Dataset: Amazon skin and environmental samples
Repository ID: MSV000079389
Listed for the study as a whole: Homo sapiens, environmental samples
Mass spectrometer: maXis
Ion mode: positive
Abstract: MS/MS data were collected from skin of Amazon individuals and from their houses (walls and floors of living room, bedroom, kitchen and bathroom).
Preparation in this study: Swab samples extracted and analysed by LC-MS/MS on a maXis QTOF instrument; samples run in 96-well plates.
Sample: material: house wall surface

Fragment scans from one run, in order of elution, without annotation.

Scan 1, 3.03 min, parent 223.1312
109.0639 ... 5488
113.0576 ... 3130
147.0797 ... 3088
149.0955 ... 3496
165.0893 ... 4675
165.1312 ... 3088
205.0871 ... 3088
206.1250 ... 3537
207.1369 ... 4958
223.1288 ... 9999

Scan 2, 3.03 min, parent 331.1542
105.0716 ... 5424
183.0780 ... 5790
193.0642 ... 5668
195.0760 ... 8412
277.1220 ... 9999
287.1289 ... 7255
293.2135 ... 7319
295.1355 ... 9633
312.1681 ... 5668
329.2302 ... 8290

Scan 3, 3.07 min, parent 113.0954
85.0615 ... 2539
95.0843 ... 7299
96.0894 ... 2964
113.0989 ... 9999

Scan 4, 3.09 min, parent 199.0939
99.0863 ... 879
121.1013 ... 1416
123.0430 ... 1355
127.0760 ... 1562
157.0610 ... 879
181.0849 ... 1160
183.1048 ... 1330
183.1364 ... 1123
188.0818 ... 1086
199.0951 ... 9999

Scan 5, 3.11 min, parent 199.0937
85.0302 ... 1529
109.0661 ... 1576
123.0427 ... 1849
125.0942 ... 2101
135.0814 ... 1461
139.0775 ... 1506
169.1188 ... 1529
189.0874 ... 1506
197.0623 ... 1506
199.0934 ... 9999

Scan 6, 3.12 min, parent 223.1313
99.0437 ... 2114
101.0591 ... 2337
119.0836 ... 1708
125.0972 ... 1605
147.0814 ... 2519
151.1160 ... 1809
165.0898 ... 2866
205.0823 ... 1626
207.1414 ... 3740
223.1308 ... 9999

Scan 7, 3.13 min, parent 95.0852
77.0381 ... 2287
95.0839 ... 9999

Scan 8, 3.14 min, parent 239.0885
119.0915 ... 1000
123.0789 ... 1398
125.0932 ... 1590
147.0501 ... 886
161.0947 ... 1670
220.1064 ... 1159
220.1369 ... 852
221.1153 ... 1841
223.1271 ... 886
239.0889 ... 9999

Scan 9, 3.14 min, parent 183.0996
81.0699 ... 1682
113.9611 ... 1936
125.0965 ... 1752
141.9561 ... 1958
151.0665 ... 1843
155.0697 ... 2788
156.1363 ... 2673
165.0899 ... 3503
167.1041 ... 1752
183.1004 ... 9999

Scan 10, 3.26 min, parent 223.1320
121.0997 ... 2661
123.0784 ... 2614
143.1119 ... 1822
161.0923 ... 2925
189.0916 ... 2206
205.1207 ... 3859
207.0994 ... 4196
207.1351 ... 2014
221.0849 ... 1991
223.1309 ... 9999

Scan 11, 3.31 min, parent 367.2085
165.0899 ... 1820
183.1506 ... 1463
185.1138 ... 1882
191.1428 ... 1156
209.1166 ... 1193
211.0897 ... 1304
349.1979 ... 1672
365.1566 ... 2115
365.1935 ... 2644
367.2081 ... 9999

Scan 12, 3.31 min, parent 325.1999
127.0744 ... 4623
135.0926 ... 4197
163.0761 ... 7212
165.0501 ... 3770
199.0598 ... 4001
289.1410 ... 5180
291.1944 ... 4032
295.1304 ... 5113
307.1553 ... 4099
323.1453 ... 9999

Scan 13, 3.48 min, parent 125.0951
79.0510 ... 956
83.0855 ... 1206
91.0550 ... 1081
97.0623 ... 1330
97.1007 ... 1247
107.0844 ... 1143
125.0945 ... 9999

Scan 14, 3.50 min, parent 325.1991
99.0452 ... 1246
135.0797 ... 1285
181.0478 ... 1334
211.0766 ... 1570
273.1859 ... 1423
307.1493 ... 1266
309.2064 ... 1815
323.1420 ... 1669
323.1815 ... 1246
325.1978 ... 9999

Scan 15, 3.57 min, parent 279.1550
107.0488 ... 1566
121.0276 ... 1639
127.1081 ... 1625
145.0967 ... 1742
149.0227 ... 9999
149.0981 ... 1712
187.1092 ... 1639
211.0730 ... 2649
237.0905 ... 1258
243.1572 ... 1551

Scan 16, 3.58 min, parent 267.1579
95.0496 ... 859
119.0832 ... 888
121.0998 ... 718
162.1041 ... 895
191.1075 ... 881
223.1313 ... 814
233.1503 ... 1147
249.1116 ... 1665
249.1478 ... 1280
267.1555 ... 9999

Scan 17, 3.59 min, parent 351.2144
123.0798 ... 1039
125.0944 ... 1183
153.0876 ... 896
181.0795 ... 995
227.1476 ... 1022
294.1768 ... 905
333.1705 ... 1012
333.2008 ... 914
349.1969 ... 1568
351.2136 ... 9999

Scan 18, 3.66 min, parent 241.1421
83.0492 ... 1892
97.0662 ... 2602
139.1120 ... 2193
172.0967 ... 1936
178.1312 ... 1764
181.1208 ... 3957
183.1487 ... 3203
223.1684 ... 1720
225.1484 ... 4343
241.1405 ... 9999

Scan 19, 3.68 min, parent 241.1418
121.1025 ... 1226
125.0925 ... 1111
165.1247 ... 1763
179.1421 ... 1427
181.1230 ... 1474
205.1195 ... 1446
207.1386 ... 2126
222.1534 ... 1437
223.1356 ... 1484
241.1407 ... 9999

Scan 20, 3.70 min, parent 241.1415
99.0457 ... 1610
101.0564 ... 1066
109.1008 ... 1145
123.0792 ... 1972
127.0720 ... 1372
165.1268 ... 1282
183.1465 ... 1338
207.1365 ... 1202
223.1678 ... 1157
241.1402 ... 9999

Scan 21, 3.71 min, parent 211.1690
95.0857 ... 2954
99.0420 ... 3537
107.0841 ... 4384
147.0632 ... 2925
148.0594 ... 2485
151.1151 ... 2690
153.0890 ... 4006
182.1543 ... 2807
193.1585 ... 3742
211.1673 ... 9999

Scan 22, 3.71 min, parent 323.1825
99.0822 ... 3278
109.0651 ... 3159
125.0940 ... 4655
225.1506 ... 3254
261.1483 ... 3540
305.1776 ... 3918
307.1386 ... 2732
307.1868 ... 3254
321.1674 ... 3466
323.1817 ... 9999

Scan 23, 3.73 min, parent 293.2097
95.0840 ... 3653
99.0427 ... 4293
111.0785 ... 4103
120.0822 ... 3812
153.0877 ... 9999
157.1015 ... 3748
211.1303 ... 4103
219.1339 ... 4648
275.2044 ... 4421
277.1780 ... 8105

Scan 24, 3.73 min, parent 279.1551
107.0483 ... 2383
149.0229 ... 9999
205.0831 ... 1385
209.0961 ... 1710
211.0734 ... 3781
219.1006 ... 1385
225.0867 ... 1645
236.1762 ... 1360
237.0899 ... 2124
279.1581 ... 3562

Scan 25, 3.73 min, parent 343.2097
111.0797 ... 8700
119.0864 ... 9999
137.0599 ... 6059
163.1090 ... 5434
181.0486 ... 5912
291.2006 ... 7934
323.1265 ... 6249
325.2031 ... 8027
327.1744 ... 7499
343.2064 ... 9901

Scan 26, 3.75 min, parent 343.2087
127.1146 ... 8266
149.1004 ... 6210
153.0933 ... 6801
181.0498 ... 5800
239.1245 ... 4611
265.1464 ... 5341
291.1949 ... 4748
309.2036 ... 9999
325.2010 ... 7074
343.2095 ... 7074

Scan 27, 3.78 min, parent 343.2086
85.0650 ... 3134
95.0509 ... 3110
108.0554 ... 3083
125.0951 ... 6196
167.1050 ... 3332
291.1930 ... 2861
307.1900 ... 3730
325.1947 ... 4453
341.2608 ... 3830
343.2082 ... 9999

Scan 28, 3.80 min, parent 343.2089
107.0456 ... 3967
127.0742 ... 3310
147.0847 ... 3520
153.0906 ... 2771
155.1050 ... 3825
181.0511 ... 2746
211.1324 ... 3921
258.1181 ... 3193
309.2066 ... 2746
343.2101 ... 9999

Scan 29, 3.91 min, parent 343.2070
109.0654 ... 5844
143.1080 ... 9589
181.0480 ... 8232
183.1005 ... 6542
291.1960 ... 8847
307.1879 ... 9999
309.1730 ... 5141
309.2068 ... 5307
325.1507 ... 5639
343.2090 ... 7035

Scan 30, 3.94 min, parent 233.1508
87.0403 ... 2289
95.0863 ... 2289
96.0893 ... 2571
99.0784 ... 4506
119.0085 ... 2712
133.0484 ... 2429
147.0769 ... 2500
172.0975 ... 4719
222.1029 ... 2746
233.1492 ... 9999
